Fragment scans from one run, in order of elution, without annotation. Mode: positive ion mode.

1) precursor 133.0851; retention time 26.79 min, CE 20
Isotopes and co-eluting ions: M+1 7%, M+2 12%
```text
40.3881: 100
55.0600: 100
96.6228: 100
```

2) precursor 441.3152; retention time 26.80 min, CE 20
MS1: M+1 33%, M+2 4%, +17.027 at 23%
```text
43.0538: 12
45.0340: 100
151.9050: 6
164.9166: 27
183.8257: 21
192.9309: 12
279.0326: 6
312.0489: 6
342.1266: 6
366.0377: 6
370.0480: 6
383.7966: 31
396.2061: 6
399.2341: 6
```

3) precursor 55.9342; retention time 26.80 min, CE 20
```text
40.2633: 25
55.9344: 100
```

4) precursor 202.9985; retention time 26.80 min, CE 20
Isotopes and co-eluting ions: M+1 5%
```text
45.5845: 38
60.8359: 35
77.5185: 35
101.2374: 35
112.6501: 35
114.9857: 100
131.8737: 35
```

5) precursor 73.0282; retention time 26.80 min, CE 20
```text
45.0576: 90
45.1674: 90
45.8460: 90
47.4637: 100
50.7488: 90
64.4543: 90
69.3097: 90
```

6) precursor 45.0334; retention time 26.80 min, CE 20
```text
40.6232: 100
```

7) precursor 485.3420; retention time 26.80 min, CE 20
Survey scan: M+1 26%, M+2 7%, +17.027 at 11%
```text
45.0331: 32
55.8935: 15
71.0857: 87
91.0510: 97
154.1545: 15
195.2471: 15
205.7732: 15
291.2265: 50
311.9379: 15
323.2221: 100
333.2372: 58
345.8140: 15
359.2162: 38
359.2350: 43
370.8450: 22
384.0312: 15
```

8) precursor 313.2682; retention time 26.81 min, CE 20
```text
57.0689: 57
71.0844: 100
115.0617: 13
162.0611: 13
178.9175: 39
221.1353: 65
229.7485: 13
```

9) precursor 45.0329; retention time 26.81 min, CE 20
```text
42.9949: 100
```

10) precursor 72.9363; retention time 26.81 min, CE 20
```text
47.9120: 41
55.9333: 100
58.7613: 41
```

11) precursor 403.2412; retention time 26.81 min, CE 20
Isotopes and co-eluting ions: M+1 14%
```text
83.9860: 12
115.8724: 12
129.0660: 100
166.9133: 38
190.8317: 12
197.0257: 12
221.7504: 12
224.0971: 12
263.1803: 53
317.8427: 36
403.2374: 23
```

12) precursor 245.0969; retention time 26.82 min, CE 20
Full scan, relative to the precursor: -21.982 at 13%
```text
43.0556: 60
58.0752: 100
72.9641: 16
122.8606: 16
173.8572: 16
```

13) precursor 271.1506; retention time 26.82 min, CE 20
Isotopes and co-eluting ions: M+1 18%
```text
41.0259: 64
134.8357: 20
134.9071: 100
214.0480: 20
```

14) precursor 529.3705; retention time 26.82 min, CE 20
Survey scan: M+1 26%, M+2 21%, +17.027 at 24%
```text
44.0588: 11
45.0334: 100
175.1861: 11
177.1116: 70
209.1147: 46
224.9590: 11
255.0773: 13
272.1497: 11
272.8526: 35
412.9224: 11
424.7593: 11
456.8001: 24
515.7434: 11
```

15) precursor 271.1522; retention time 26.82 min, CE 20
```text
68.9177: 17
77.0901: 17
80.9714: 17
81.0674: 88
119.0715: 17
148.8489: 40
150.9280: 100
192.0843: 17
206.8342: 17
242.2455: 87
254.2180: 29
261.9177: 17
```

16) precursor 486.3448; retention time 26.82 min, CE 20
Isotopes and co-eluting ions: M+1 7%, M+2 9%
```text
43.0524: 84
45.0344: 100
121.0627: 82
197.7853: 18
209.1164: 69
255.7379: 18
255.7630: 18
261.7753: 18
271.1624: 35
283.8155: 18
291.2315: 76
360.2064: 18
376.7295: 18
426.9291: 22
468.0048: 51
481.7773: 18
```

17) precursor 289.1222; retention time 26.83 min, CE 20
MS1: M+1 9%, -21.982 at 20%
```text
47.0736: 24
56.9644: 95
71.9194: 24
72.9373: 92
165.8162: 24
242.2718: 24
249.0138: 95
265.1351: 65
289.1219: 100
```

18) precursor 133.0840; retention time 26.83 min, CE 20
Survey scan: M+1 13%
```text
66.1984: 100
```

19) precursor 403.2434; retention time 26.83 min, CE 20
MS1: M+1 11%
```text
45.0333: 68
175.9900: 13
180.0094: 75
186.9825: 100
227.1973: 49
251.9966: 13
283.2620: 31
286.1132: 13
390.8434: 13
```

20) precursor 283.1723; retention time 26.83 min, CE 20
```text
43.0181: 12
43.0690: 35
45.0335: 89
53.0379: 23
55.0538: 25
57.0688: 100
71.0837: 36
87.0424: 22
94.0739: 28
111.1157: 27
114.0894: 34
123.2407: 6
123.5619: 6
131.0338: 23
153.4703: 6
158.4479: 6
174.9074: 6
177.0257: 6
188.4033: 6
220.8479: 6
237.3650: 6
262.1569: 6
```

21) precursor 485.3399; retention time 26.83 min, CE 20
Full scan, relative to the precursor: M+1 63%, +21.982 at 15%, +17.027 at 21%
```text
45.0329: 100
71.0225: 8
71.0837: 37
83.9543: 8
133.0844: 43
218.2396: 8
221.8206: 8
238.8531: 14
247.2068: 32
275.8492: 8
293.8210: 8
302.8069: 31
346.0153: 42
360.2258: 11
468.5190: 8
```

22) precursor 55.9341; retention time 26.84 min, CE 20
```text
40.7194: 38
55.9333: 100
```

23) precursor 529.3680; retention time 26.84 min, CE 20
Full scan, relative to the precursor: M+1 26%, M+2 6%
```text
46.0366: 100
69.0143: 18
94.9018: 18
166.0951: 75
235.8006: 71
290.9799: 45
292.0349: 18
358.4099: 18
370.4048: 18
375.9087: 53
438.3448: 18
471.2650: 18
526.2619: 18
```

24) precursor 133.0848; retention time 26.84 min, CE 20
```text
41.6149: 100
45.8194: 100
61.0003: 100
76.8723: 100
103.7323: 100
127.5774: 100
```

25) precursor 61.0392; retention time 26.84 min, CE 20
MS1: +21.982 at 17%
```text
43.9835: 100
```

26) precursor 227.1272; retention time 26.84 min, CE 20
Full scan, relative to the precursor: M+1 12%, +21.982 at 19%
```text
42.0093: 100
117.9200: 14
157.0291: 29
179.9233: 14
181.0504: 42
```

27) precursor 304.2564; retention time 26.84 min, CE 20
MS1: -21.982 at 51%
```text
41.0368: 69
63.0613: 16
93.9563: 16
107.0855: 73
155.0864: 73
183.9410: 100
223.0771: 16
238.0944: 16
254.1544: 16
```

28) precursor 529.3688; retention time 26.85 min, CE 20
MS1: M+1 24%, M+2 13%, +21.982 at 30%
```text
50.9819: 32
131.8845: 32
308.8148: 100
326.7670: 32
366.0497: 32
424.1052: 32
435.8722: 71
437.1840: 32
476.5204: 32
496.9361: 32
```

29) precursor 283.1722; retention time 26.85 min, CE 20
```text
43.0405: 56
45.0331: 100
49.3475: 27
55.0554: 55
85.0999: 43
88.4336: 9
89.0582: 62
97.1020: 28
100.9435: 9
121.6996: 9
124.6967: 9
139.9514: 35
141.4412: 9
179.0390: 9
185.0443: 9
215.8177: 9
223.0776: 33
```

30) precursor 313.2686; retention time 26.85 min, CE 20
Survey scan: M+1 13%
```text
45.0332: 98
57.0334: 100
133.0843: 69
142.9027: 69
257.2487: 73
```

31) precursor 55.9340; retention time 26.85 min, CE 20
```text
55.9334: 100
```

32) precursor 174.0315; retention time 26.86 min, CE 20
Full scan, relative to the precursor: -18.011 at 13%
```text
72.9387: 100
90.0966: 13
100.0359: 13
```

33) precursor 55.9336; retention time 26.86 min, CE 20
```text
42.7767: 16
55.9333: 100
```

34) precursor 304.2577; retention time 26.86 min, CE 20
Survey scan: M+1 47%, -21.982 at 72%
```text
121.9425: 18
129.0000: 82
164.9998: 100
181.0932: 18
197.0384: 80
228.8846: 18
268.7688: 18
296.1912: 18
```

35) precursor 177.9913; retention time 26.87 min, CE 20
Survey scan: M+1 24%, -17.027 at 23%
```text
56.9416: 100
56.9645: 48
102.5797: 20
106.9897: 77
165.7474: 20
```

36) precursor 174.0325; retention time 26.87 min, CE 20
```text
94.0051: 18
131.0175: 100
146.9368: 18
169.7986: 18
```

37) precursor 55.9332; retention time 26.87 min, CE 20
```text
40.9826: 8
55.9340: 100
```

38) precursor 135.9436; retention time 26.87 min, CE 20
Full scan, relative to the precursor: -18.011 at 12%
```text
42.7027: 100
52.2079: 100
69.1475: 100
79.8187: 100
90.4790: 100
93.3813: 100
120.6304: 100
124.4020: 100
```

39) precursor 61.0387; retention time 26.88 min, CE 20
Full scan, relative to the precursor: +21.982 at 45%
```text
41.2668: 100
48.7665: 100
```

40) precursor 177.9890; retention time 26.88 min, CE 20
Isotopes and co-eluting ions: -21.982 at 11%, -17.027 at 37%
```text
52.6541: 16
53.2694: 16
66.1614: 16
73.9921: 100
79.3503: 16
81.4105: 16
86.2276: 16
157.1054: 16
```

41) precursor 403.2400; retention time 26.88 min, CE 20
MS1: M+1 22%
```text
63.9883: 21
97.9125: 21
121.9459: 21
244.0119: 21
258.0605: 21
307.9779: 100
330.7196: 21
362.8127: 83
364.3077: 21
403.2417: 71
```

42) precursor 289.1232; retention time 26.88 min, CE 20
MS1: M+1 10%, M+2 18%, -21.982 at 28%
```text
141.9201: 12
150.9129: 81
184.9417: 12
202.0565: 12
229.8945: 33
280.7602: 14
289.1216: 100
```

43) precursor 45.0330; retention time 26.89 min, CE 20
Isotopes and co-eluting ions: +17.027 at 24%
```text
41.7448: 15
42.4054: 15
45.0313: 100
```

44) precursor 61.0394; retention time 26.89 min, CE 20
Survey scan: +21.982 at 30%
```text
44.0120: 100
```

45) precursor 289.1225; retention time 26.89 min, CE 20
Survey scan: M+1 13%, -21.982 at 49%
```text
57.0795: 20
62.9714: 20
72.9011: 20
93.9960: 20
144.8653: 100
148.9866: 76
201.1693: 31
210.9711: 33
266.9167: 20
```

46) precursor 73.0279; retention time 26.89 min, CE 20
```text
72.4830: 100
```

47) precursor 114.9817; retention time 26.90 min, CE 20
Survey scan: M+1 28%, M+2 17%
```text
55.9494: 81
64.6488: 43
70.9046: 43
70.9870: 100
91.3392: 43
```

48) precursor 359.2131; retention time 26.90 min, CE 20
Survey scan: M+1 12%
```text
46.0374: 100
55.0539: 69
113.9492: 48
203.9395: 93
233.1991: 21
266.1264: 21
331.3487: 21
```

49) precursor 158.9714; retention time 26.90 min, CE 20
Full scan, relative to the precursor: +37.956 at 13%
```text
43.8327: 20
46.2833: 20
55.9345: 100
56.9419: 51
82.1980: 20
94.1881: 20
98.6480: 20
```

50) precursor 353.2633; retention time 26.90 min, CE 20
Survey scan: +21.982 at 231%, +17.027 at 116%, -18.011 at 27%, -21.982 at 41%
```text
45.0326: 100
57.0691: 53
85.0811: 24
149.0323: 9
158.0090: 9
172.0261: 29
190.2069: 11
200.9184: 40
232.8277: 22
307.9533: 9
311.2277: 9
337.0002: 9
```

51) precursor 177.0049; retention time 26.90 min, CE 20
```text
47.1373: 100
77.3470: 100
107.2546: 100
133.0314: 100
143.0157: 100
169.6184: 100
```

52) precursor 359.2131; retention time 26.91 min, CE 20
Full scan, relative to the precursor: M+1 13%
```text
57.0701: 65
74.0760: 18
75.0232: 82
81.8905: 18
85.1003: 75
146.0807: 18
164.9531: 55
172.0324: 100
212.7576: 18
218.8507: 18
228.9392: 18
248.8503: 69
259.9577: 18
272.9481: 61
280.8946: 51
283.2280: 18
299.9691: 71
351.0037: 18
359.2135: 86
```

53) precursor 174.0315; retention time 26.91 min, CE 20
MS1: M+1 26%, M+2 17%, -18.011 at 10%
```text
103.2526: 100
115.9942: 100
129.4698: 100
```

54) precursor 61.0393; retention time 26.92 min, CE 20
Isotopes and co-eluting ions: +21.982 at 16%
```text
42.6699: 100
52.0287: 100
```

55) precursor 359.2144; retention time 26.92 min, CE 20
```text
57.0314: 53
71.9260: 26
120.1338: 26
130.0857: 26
133.9630: 97
281.7065: 26
344.2987: 26
356.4190: 26
359.2131: 100
```

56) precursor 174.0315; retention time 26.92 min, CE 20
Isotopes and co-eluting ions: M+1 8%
```text
54.4831: 100
59.2902: 100
70.4765: 100
73.1939: 100
98.3765: 100
102.6307: 100
134.4272: 100
```

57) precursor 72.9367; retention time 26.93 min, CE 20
```text
65.3762: 100
```

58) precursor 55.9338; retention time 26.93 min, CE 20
```text
46.5746: 14
48.0535: 14
49.3257: 14
55.9352: 100
```

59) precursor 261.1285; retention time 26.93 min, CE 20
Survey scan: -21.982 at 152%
```text
71.0822: 84
85.9694: 9
103.9597: 9
261.1273: 100
```

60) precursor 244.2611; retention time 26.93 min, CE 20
```text
41.0380: 98
70.0628: 20
105.9920: 20
120.9448: 20
127.0237: 73
128.1711: 20
167.9338: 100
204.8296: 20
244.2628: 52
```

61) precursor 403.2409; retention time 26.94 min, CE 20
```text
224.0010: 100
281.7079: 32
293.9689: 60
315.2165: 18
353.1625: 18
383.9356: 66
```

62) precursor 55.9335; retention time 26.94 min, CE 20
```text
48.5670: 20
52.0105: 20
55.9359: 100
```

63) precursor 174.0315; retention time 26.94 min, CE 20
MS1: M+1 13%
```text
44.9910: 91
46.5714: 26
71.2173: 26
147.0266: 100
```

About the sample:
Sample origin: Homo sapiens
Acquired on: Bruker TIMS tof MS
Preparation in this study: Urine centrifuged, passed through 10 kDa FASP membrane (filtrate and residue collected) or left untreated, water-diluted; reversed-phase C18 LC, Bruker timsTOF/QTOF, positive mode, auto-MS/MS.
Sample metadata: material: urine; extract: FASP residue (concentrate); chromatography: Reversed phase; Bruker Intensity Solo 1.8 C18-2 (2.1 × 100 mm 1.8 μm 90 Å)
Dataset: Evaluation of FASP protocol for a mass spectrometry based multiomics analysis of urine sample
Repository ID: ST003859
